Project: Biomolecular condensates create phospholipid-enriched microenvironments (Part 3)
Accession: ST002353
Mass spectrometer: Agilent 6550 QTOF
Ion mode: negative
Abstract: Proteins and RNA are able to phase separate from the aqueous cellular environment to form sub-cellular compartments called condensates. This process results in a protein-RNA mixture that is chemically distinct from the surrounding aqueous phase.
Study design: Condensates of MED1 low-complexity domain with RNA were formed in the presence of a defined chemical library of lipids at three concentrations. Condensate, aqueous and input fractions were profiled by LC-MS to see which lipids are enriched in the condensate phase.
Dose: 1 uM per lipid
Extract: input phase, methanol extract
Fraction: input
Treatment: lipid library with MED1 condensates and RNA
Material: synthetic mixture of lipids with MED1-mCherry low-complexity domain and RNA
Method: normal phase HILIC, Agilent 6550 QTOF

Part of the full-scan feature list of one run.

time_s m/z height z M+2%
1551 209.082 8.8e3 - -
1551 351.180 8.0e3 - -
1551 327.181 7.6e3 - -
1551 266.149 7.5e3 - -
1551 249.113 7.2e3 - -
1551 356.171 7.0e3 - -
1551 107.019 6.2e3 - -
1551 213.076 5.7e3 - -
1551 341.160 5.6e3 - -
1551 136.016 5.3e3 - -
1551 169.050 5.3e3 - -
1551 207.046 4.8e3 - -
1551 245.082 4.8e3 - -
1551 169.087 4.8e3 - -
1551 183.139 4.2e3 - -
1551 284.158 4.1e3 - -
1551 463.014 4.1e3 - -
1551 161.045 3.8e3 - -
1552 366.995 3.8e4 - -
1552 381.011 2.6e4 - -
1552 418.031 2.1e4 1 -
1552 325.166 2.0e4 - -
1552 369.192 1.8e4 1 -
1552 252.133 1.7e4 - -
1552 237.147 1.7e4 - -
1552 194.090 1.6e4 - -
1552 179.071 1.5e4 - -
1552 404.951 1.4e4 - -
1552 339.181 1.4e4 - -
1552 395.243 1.2e4 - -
1552 228.134 1.1e4 - -
1552 227.092 1.1e4 - -
1552 229.012 1.1e4 - -
1552 711.057 1.1e4 - -
1552 168.030 1.1e4 - -
1552 325.196 1.0e4 - -
1552 295.180 1.0e4 - -
1552 235.133 9.6e3 - -
1552 196.026 8.8e3 - -
1552 211.098 8.5e3 - -
1552 198.040 8.3e3 - -
1552 254.147 8.0e3 - -
1552 270.142 8.0e3 - -
1552 192.992 7.9e3 - -
1552 285.170 7.9e3 - -
1552 341.196 7.8e3 - -
1552 166.062 7.8e3 - -
1552 299.150 7.5e3 - -
1552 225.079 7.5e3 - -
1552 226.146 7.4e3 - -
1552 267.087 7.2e3 - -
1552 267.122 7.2e3 - -
1552 304.116 7.0e3 - -
1552 138.020 6.9e3 - -
1552 283.118 6.9e3 - -
1552 202.035 6.5e3 - -
1552 313.164 6.1e3 - -
1552 353.195 6.0e3 - -
1552 266.111 5.8e3 - -
1552 280.161 5.7e3 - -
1552 220.102 5.1e3 - -
1552 308.159 5.0e3 - -
1552 211.060 5.0e3 - -
1552 426.983 4.5e3 - -
1552 279.124 4.5e3 - -
1552 187.025 4.1e3 - -
1552 372.166 3.9e3 - -
1552 416.023 3.9e3 - -
1553 399.200 1.9e4 - -
1553 131.071 1.8e4 - -
1553 673.100 1.8e4 - -
1553 181.087 1.6e4 - -
1553 117.056 1.5e4 - -
1553 115.040 1.3e4 - -
1553 188.023 1.1e4 - -
1553 345.053 1.1e4 - -
1553 697.042 9.4e3 - -
1553 368.215 8.9e3 - -
1553 236.104 8.7e3 - -
1553 255.124 8.1e3 - -
1553 243.152 7.1e3 - -
1553 101.024 6.8e3 - -
1553 165.092 6.1e3 - -
1553 687.115 6.1e3 - -
1553 397.186 5.7e3 - -
1553 101.006 5.4e3 - -
1554 351.021 1.8e4 - -
1554 659.085 1.8e4 - -
1554 429.211 1.7e4 - -
1554 208.142 1.6e4 - -
1554 416.198 1.4e4 - -
1554 649.160 1.1e4 - -
1554 347.168 1.1e4 - -
1554 428.214 9.1e3 - -
1554 89.024 5.5e3 - -
1555 635.144 3.0e4 1 -
1555 657.126 1.7e4 - -
1555 201.026 9.0e3 - -
1555 951.174 7.6e3 - -
1556 332.041 1.1e4 - -
